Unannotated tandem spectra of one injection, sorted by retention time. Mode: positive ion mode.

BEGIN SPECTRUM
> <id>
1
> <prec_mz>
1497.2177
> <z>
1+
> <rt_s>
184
M/Z | Rel. Int.
144.1034 | 7
200.1217 | 4
236.1472 | 16
237.1496 | 3
456.3673 | 3
474.3754 | 21
475.3794 | 7
480.3708 | 6
481.3748 | 5
482.3734 | 3
498.3759 | 32
499.3787 | 16
500.3866 | 5
501.3869 | 4
734.5789 | 5
735.5953 | 4
736.6054 | 86
737.6101 | 100
738.6141 | 53
739.6237 | 12
740.6198 | 4
750.5988 | 2
760.6057 | 86
761.6118 | 89
762.6158 | 57
763.6222 | 13
764.6256 | 7
765.6322 | 3
END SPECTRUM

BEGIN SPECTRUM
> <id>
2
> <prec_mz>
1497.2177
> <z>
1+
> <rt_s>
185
M/Z | Rel. Int.
58.0655 | 10
59.0699 | 4
144.1007 | 5
236.1472 | 19
237.1483 | 3
419.2993 | 3
456.3594 | 6
474.3744 | 25
475.3788 | 12
480.3618 | 13
482.3782 | 5
498.3788 | 43
499.3767 | 20
500.3819 | 10
734.5817 | 6
735.5937 | 5
736.6054 | 86
737.6100 | 100
738.6196 | 54
739.6120 | 19
740.6261 | 4
759.5807 | 4
760.6063 | 89
761.6099 | 100
762.6187 | 46
763.6149 | 16
764.6325 | 10
765.6239 | 4
END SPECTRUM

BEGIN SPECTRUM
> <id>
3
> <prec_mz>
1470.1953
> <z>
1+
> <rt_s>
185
M/Z | Rel. Int.
236.1472 | 4
472.3615 | 2
474.3785 | 13
475.3794 | 3
498.3761 | 5
734.5911 | 22
735.5936 | 11
736.6104 | 100
737.6117 | 32
738.6169 | 9
END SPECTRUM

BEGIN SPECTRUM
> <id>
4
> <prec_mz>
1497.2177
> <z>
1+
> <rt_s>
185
M/Z | Rel. Int.
58.0640 | 6
59.0743 | 4
86.1040 | 3
144.1014 | 6
162.1066 | 3
236.1495 | 20
474.3749 | 24
475.3780 | 10
480.3657 | 7
481.3706 | 3
481.3970 | 3
498.3767 | 31
499.3793 | 21
500.3876 | 6
501.3953 | 4
531.4561 | 3
734.5834 | 6
735.5866 | 4
736.6083 | 93
737.6109 | 86
738.6216 | 31
739.6176 | 16
760.6081 | 70
761.6135 | 100
762.6154 | 41
763.2808 | 3
763.6203 | 18
764.6296 | 11
END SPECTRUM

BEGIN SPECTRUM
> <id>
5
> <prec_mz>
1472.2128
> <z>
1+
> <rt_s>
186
M/Z | Rel. Int.
236.1460 | 6
474.3768 | 16
475.3823 | 4
498.3776 | 5
734.5891 | 4
735.5890 | 6
736.6089 | 100
737.6124 | 53
738.6182 | 25
739.6215 | 5
END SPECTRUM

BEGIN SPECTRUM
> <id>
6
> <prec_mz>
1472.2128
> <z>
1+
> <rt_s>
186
M/Z | Rel. Int.
236.1492 | 5
474.3752 | 17
475.3816 | 4
498.3717 | 4
734.5864 | 4
735.5926 | 5
736.6099 | 100
737.6108 | 55
738.6179 | 27
739.6179 | 7
END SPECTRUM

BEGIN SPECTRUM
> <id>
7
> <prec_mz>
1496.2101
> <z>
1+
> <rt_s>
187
M/Z | Rel. Int.
236.1499 | 7
474.3762 | 14
475.3810 | 4
480.3619 | 7
482.3794 | 2
498.3784 | 30
499.3786 | 11
500.3859 | 2
501.3886 | 3
734.5886 | 4
735.5889 | 7
736.6079 | 100
737.6088 | 55
738.6160 | 14
739.6285 | 3
760.6081 | 94
761.6111 | 62
762.6170 | 24
763.6185 | 6
END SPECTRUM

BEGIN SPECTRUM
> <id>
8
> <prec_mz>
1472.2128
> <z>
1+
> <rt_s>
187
M/Z | Rel. Int.
236.1489 | 4
456.3594 | 2
474.3760 | 14
475.3745 | 4
498.3719 | 5
499.3766 | 2
734.5817 | 4
735.5855 | 7
736.6079 | 100
737.6107 | 56
738.6177 | 26
739.6266 | 6
END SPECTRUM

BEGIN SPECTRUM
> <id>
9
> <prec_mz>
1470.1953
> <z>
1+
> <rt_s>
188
M/Z | Rel. Int.
236.1463 | 4
472.3642 | 2
474.3777 | 11
475.3797 | 2
498.3766 | 5
734.5916 | 19
735.5911 | 10
736.6092 | 100
737.6105 | 34
738.6160 | 7
END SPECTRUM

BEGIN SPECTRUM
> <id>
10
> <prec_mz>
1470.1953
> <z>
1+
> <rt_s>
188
M/Z | Rel. Int.
236.1475 | 3
472.3585 | 3
474.3772 | 11
475.3793 | 2
498.3731 | 5
734.5899 | 20
735.5934 | 10
736.6093 | 100
737.6119 | 35
738.6138 | 7
END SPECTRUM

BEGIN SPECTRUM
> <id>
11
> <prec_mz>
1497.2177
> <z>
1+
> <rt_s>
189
M/Z | Rel. Int.
67.0508 | 3
83.0875 | 3
144.1017 | 11
236.1505 | 22
237.1513 | 3
456.3595 | 5
474.3783 | 15
475.3781 | 7
480.3649 | 15
481.3710 | 6
496.3540 | 3
498.3763 | 29
499.3772 | 23
500.3833 | 4
500.4123 | 3
734.5997 | 5
735.5843 | 5
736.6044 | 92
737.6099 | 93
738.6201 | 41
739.6188 | 19
759.5886 | 3
760.6058 | 90
761.6077 | 100
762.6184 | 53
763.6251 | 15
764.6331 | 8
765.6273 | 3
END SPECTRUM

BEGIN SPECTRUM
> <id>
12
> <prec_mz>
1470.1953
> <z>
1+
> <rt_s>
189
M/Z | Rel. Int.
236.1478 | 4
472.3589 | 3
474.3765 | 13
475.3759 | 2
498.3760 | 5
734.5933 | 20
735.5923 | 10
736.6090 | 100
737.6124 | 37
738.6138 | 9
END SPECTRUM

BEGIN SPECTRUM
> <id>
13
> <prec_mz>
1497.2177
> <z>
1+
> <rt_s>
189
M/Z | Rel. Int.
87.0437 | 2
144.0992 | 5
236.1469 | 15
237.1482 | 3
437.3794 | 2
456.3712 | 4
474.3760 | 21
475.3756 | 9
480.3656 | 7
481.3731 | 5
498.3792 | 24
499.3775 | 19
500.3826 | 7
734.5840 | 4
735.5857 | 12
736.6059 | 92
737.6082 | 93
738.6131 | 43
739.6279 | 12
740.6176 | 4
740.6529 | 2
759.5801 | 6
760.6077 | 80
761.6096 | 100
762.6160 | 42
763.6140 | 11
764.6249 | 13
765.6598 | 3
END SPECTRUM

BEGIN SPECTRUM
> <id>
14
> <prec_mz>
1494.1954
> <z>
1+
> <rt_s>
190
M/Z | Rel. Int.
236.1483 | 6
474.3729 | 11
480.3651 | 5
496.3591 | 3
498.3761 | 19
499.3831 | 4
671.5151 | 3
734.5902 | 17
735.5938 | 8
736.6083 | 90
737.6105 | 30
738.6108 | 5
758.5894 | 14
759.5911 | 7
760.6085 | 100
761.6104 | 37
762.6170 | 8
END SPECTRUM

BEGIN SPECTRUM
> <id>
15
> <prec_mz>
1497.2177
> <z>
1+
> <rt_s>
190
M/Z | Rel. Int.
236.1440 | 16
237.1552 | 4
456.3693 | 3
457.3738 | 3
472.3537 | 3
474.3752 | 21
475.3774 | 11
480.3611 | 6
480.3875 | 4
481.3628 | 4
498.3745 | 19
499.3769 | 23
500.3848 | 6
734.5904 | 7
735.5948 | 5
736.6034 | 91
737.6090 | 100
738.6190 | 35
739.6151 | 11
741.6171 | 3
758.5782 | 4
760.6038 | 73
760.7011 | 3
761.6082 | 82
762.6143 | 43
763.6222 | 11
764.6340 | 12
765.6255 | 3
END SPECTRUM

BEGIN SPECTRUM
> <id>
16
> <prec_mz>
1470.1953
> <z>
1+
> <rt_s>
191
M/Z | Rel. Int.
236.1470 | 2
472.3613 | 2
474.3773 | 10
498.3769 | 5
734.5911 | 17
735.5914 | 10
736.6104 | 100
737.6117 | 40
738.6138 | 7
END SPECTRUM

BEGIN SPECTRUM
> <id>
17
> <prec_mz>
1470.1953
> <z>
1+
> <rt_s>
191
M/Z | Rel. Int.
236.1479 | 3
474.3768 | 10
475.3813 | 2
498.3771 | 4
734.5924 | 14
735.5937 | 8
736.6102 | 100
737.6129 | 33
738.6167 | 7
END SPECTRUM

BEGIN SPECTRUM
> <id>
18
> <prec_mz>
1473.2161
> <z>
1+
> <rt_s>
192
M/Z | Rel. Int.
58.0640 | 2
236.1498 | 7
456.3640 | 2
474.3784 | 16
475.3789 | 8
480.3604 | 4
498.3782 | 6
499.3817 | 5
735.5878 | 3
736.6085 | 76
737.6113 | 100
738.6180 | 46
739.6251 | 10
740.6225 | 3
END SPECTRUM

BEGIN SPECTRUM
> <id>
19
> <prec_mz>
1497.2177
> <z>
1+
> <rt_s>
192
M/Z | Rel. Int.
58.0641 | 6
144.0994 | 8
236.1480 | 22
237.1525 | 3
436.4007 | 3
456.3643 | 4
474.3772 | 24
475.3766 | 18
480.3696 | 12
481.3826 | 4
497.3851 | 3
498.3794 | 45
499.3775 | 28
500.3863 | 6
673.5217 | 6
734.5749 | 5
735.5847 | 6
736.6065 | 100
737.6128 | 99
738.6158 | 54
739.6230 | 12
740.6277 | 4
759.5912 | 7
760.6069 | 90
761.6091 | 89
762.6208 | 74
763.6215 | 23
764.6259 | 12
END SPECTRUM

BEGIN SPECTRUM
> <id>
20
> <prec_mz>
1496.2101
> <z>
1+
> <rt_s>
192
M/Z | Rel. Int.
236.1445 | 14
456.3674 | 2
472.3580 | 2
474.3751 | 17
480.3616 | 10
498.3769 | 23
499.3769 | 9
500.3856 | 2
671.5074 | 3
734.5829 | 6
735.5888 | 4
736.6071 | 95
737.6085 | 44
738.6150 | 19
739.6160 | 4
739.6584 | 3
758.5936 | 2
759.5858 | 4
760.6057 | 100
761.6090 | 46
762.6170 | 28
763.6188 | 7
764.6337 | 3
END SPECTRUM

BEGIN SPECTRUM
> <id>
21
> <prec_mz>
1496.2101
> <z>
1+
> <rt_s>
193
M/Z | Rel. Int.
130.0832 | 2
144.1056 | 2
236.1505 | 12
474.3724 | 15
475.3767 | 2
475.3955 | 2
480.3658 | 7
498.3787 | 25
499.3806 | 6
500.3874 | 3
672.5213 | 2
734.5913 | 4
735.5919 | 3
736.6088 | 100
737.6089 | 43
738.6163 | 19
739.6112 | 3
758.5869 | 3
759.5914 | 6
760.6097 | 89
761.6078 | 51
762.6176 | 24
763.6272 | 5
764.6327 | 3
END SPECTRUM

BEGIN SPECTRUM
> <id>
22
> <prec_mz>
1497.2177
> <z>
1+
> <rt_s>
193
M/Z | Rel. Int.
144.1003 | 8
162.1144 | 4
236.1473 | 23
237.1483 | 5
456.3597 | 4
457.3642 | 4
472.3533 | 4
474.3727 | 29
475.3822 | 8
480.3618 | 8
498.3725 | 37
499.3790 | 20
500.3869 | 11
501.3939 | 4
734.5840 | 6
735.6035 | 5
736.6047 | 89
737.6077 | 100
738.6172 | 36
739.6186 | 12
758.5850 | 3
759.5948 | 4
760.6032 | 74
761.6070 | 96
762.6195 | 66
763.6163 | 17
764.6288 | 15
765.6339 | 5
END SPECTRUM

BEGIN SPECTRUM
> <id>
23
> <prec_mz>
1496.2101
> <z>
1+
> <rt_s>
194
M/Z | Rel. Int.
162.1094 | 4
236.1465 | 7
474.3762 | 14
475.3846 | 4
480.3715 | 5
481.3653 | 4
498.3774 | 23
499.3800 | 8
500.3896 | 4
673.5587 | 2
734.5831 | 4
735.5838 | 4
736.6084 | 100
737.6141 | 44
738.6148 | 20
739.6169 | 4
758.5886 | 4
759.5873 | 5
760.6062 | 90
761.6102 | 60
762.6169 | 22
763.6195 | 7
764.6261 | 5
END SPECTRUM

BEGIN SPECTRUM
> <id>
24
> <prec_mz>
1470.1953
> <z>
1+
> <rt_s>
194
M/Z | Rel. Int.
236.1495 | 3
474.3793 | 10
498.3775 | 4
734.5914 | 14
735.5936 | 6
736.6091 | 100
737.6129 | 36
738.6150 | 6
END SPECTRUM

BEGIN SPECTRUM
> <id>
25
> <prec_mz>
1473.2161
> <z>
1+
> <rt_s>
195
M/Z | Rel. Int.
236.1491 | 7
237.1479 | 3
456.3617 | 6
474.3769 | 18
475.3784 | 9
480.3620 | 2
498.3793 | 5
500.3850 | 2
736.6095 | 88
737.6124 | 100
738.6165 | 41
739.6212 | 12
END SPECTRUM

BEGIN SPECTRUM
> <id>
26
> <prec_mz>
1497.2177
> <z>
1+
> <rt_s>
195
M/Z | Rel. Int.
58.0633 | 2
162.1094 | 4
236.1475 | 23
237.1502 | 3
456.3781 | 4
474.3714 | 29
475.3784 | 11
476.3788 | 3
480.3638 | 10
481.3617 | 7
498.3772 | 27
499.3774 | 24
500.3829 | 12
671.5804 | 2
734.5944 | 7
735.5936 | 6
736.6061 | 100
737.6113 | 88
738.6138 | 49
739.6154 | 10
758.5805 | 3
759.5843 | 4
760.6053 | 85
761.6064 | 97
762.6148 | 56
763.6175 | 25
764.6310 | 21
765.6440 | 6
END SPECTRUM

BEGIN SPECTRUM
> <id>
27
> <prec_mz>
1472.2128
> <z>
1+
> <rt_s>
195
M/Z | Rel. Int.
236.1477 | 4
474.3763 | 16
475.3771 | 5
498.3769 | 4
735.5896 | 2
736.6091 | 100
737.6116 | 55
738.6178 | 19
739.6163 | 4
END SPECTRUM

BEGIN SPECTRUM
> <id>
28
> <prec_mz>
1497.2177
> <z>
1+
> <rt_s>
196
M/Z | Rel. Int.
60.0813 | 3
162.1169 | 2
236.1482 | 18
393.2872 | 3
456.3658 | 4
474.3725 | 17
475.3816 | 6
480.3612 | 5
481.3703 | 3
498.3737 | 24
499.3806 | 11
500.3896 | 6
501.3862 | 3
734.5895 | 4
735.5906 | 4
736.6036 | 100
737.6083 | 76
738.6160 | 37
739.6198 | 8
740.6087 | 2
758.5861 | 2
759.5936 | 5
760.6033 | 67
761.6065 | 75
762.6199 | 48
763.6184 | 14
764.6291 | 16
765.6226 | 4
END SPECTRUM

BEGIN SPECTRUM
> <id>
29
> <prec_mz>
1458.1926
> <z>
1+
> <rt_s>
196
M/Z | Rel. Int.
144.0999 | 4
236.1490 | 8
442.3503 | 4
456.3619 | 3
460.3617 | 14
461.3654 | 4
474.3738 | 25
475.3784 | 4
480.3710 | 3
498.3763 | 11
499.3788 | 3
500.3843 | 2
722.5883 | 100
723.5947 | 46
724.5977 | 20
725.5988 | 4
735.5898 | 4
736.6061 | 87
737.6094 | 40
738.6129 | 16
739.6196 | 5
END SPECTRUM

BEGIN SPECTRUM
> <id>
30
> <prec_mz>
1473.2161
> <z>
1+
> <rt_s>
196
M/Z | Rel. Int.
144.1015 | 2
236.1486 | 4
474.3759 | 16
475.3784 | 8
480.3662 | 3
498.3757 | 7
499.3788 | 5
735.5855 | 2
736.6054 | 74
737.6115 | 100
738.6181 | 46
739.6152 | 11
740.6286 | 3
END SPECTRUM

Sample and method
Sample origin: Antarctic bacteria
Acquired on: Agilent QTOF
Study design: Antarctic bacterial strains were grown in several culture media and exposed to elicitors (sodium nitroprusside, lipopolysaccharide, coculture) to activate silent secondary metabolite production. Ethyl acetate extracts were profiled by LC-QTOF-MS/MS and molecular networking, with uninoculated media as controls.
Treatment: lipopolysaccharide (LPS)
Medium: IMA
Study: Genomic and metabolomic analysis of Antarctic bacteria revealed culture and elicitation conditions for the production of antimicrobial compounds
